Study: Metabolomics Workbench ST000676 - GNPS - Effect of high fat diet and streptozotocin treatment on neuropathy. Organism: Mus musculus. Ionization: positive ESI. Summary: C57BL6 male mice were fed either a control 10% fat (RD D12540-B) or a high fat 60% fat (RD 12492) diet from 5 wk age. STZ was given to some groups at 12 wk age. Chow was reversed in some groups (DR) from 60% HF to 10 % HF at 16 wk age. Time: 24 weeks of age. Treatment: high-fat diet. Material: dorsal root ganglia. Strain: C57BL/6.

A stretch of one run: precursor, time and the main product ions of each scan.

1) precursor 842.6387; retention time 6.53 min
**TALL [over 20%]** 657.578 784.586
**MEDIUM [5 to 20%]** 184.072 701.545
**SHORT [up to 5%]** 655.569 656.569

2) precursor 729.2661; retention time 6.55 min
**TALL [over 20%]** 184.073 264.273 265.274 340.289 391.283 547.534 548.535 549.543 566.546 567.555
**MEDIUM [5 to 20%]** 184.058 184.082 266.267 266.291 282.273 282.290 283.296 284.296 302.308 313.284 339.275 390.269 390.285 390.306 549.480 549.499 549.565 566.562 567.580
**SHORT [up to 5%]** 339.292 588.522

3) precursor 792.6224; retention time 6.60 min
**TALL [over 20%]** 184.073 607.557 651.535 734.570
**MEDIUM [5 to 20%]** 605.548 606.555
**SHORT [up to 5%]** 365.305

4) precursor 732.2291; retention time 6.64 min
**TALL [over 20%]** 184.073
**MEDIUM [5 to 20%]** 185.075 591.527
**SHORT [up to 5%]** 124.999 590.525 714.606

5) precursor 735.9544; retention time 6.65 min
**TALL [over 20%]** 184.073
**MEDIUM [5 to 20%]** 185.076
**SHORT [up to 5%]** 124.999 733.225

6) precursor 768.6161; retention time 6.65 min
**TALL [over 20%]** 184.073 627.534
**MEDIUM [5 to 20%]** 579.535
**SHORT [up to 5%]** 626.522 760.589 766.139

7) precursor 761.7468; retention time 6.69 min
**TALL [over 20%]** 184.072 185.075 759.160
**MEDIUM [5 to 20%]** 125.000 184.856 184.961
**SHORT [up to 5%]** 86.097 166.062 496.342 497.344 505.349 578.522

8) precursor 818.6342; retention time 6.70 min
**TALL [over 20%]** 760.586 818.624
**MEDIUM [5 to 20%]** 184.073 677.551
**SHORT [up to 5%]** 633.572

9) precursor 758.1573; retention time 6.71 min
**TALL [over 20%]** 184.073
**MEDIUM [5 to 20%]** 185.076
**SHORT [up to 5%]** 125.000 734.571 755.604 755.628 756.584

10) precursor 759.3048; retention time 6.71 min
**TALL [over 20%]** 184.073
**MEDIUM [5 to 20%]** 185.075 605.550 735.565
**SHORT [up to 5%]** 86.095 186.076 339.289 480.308 605.529 605.583 724.497 727.539 727.552 734.609 756.550 757.145

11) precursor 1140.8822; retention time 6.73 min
**TALL [over 20%]** 760.582 761.587
**MEDIUM [5 to 20%]** 184.072 760.639 761.618
**SHORT [up to 5%]** 750.527 762.606

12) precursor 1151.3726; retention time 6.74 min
**TALL [over 20%]** 760.585 782.572 1151.371
**MEDIUM [5 to 20%]** 184.075 599.509 723.500 761.580 783.575
**SHORT [up to 5%]** 504.345 723.470
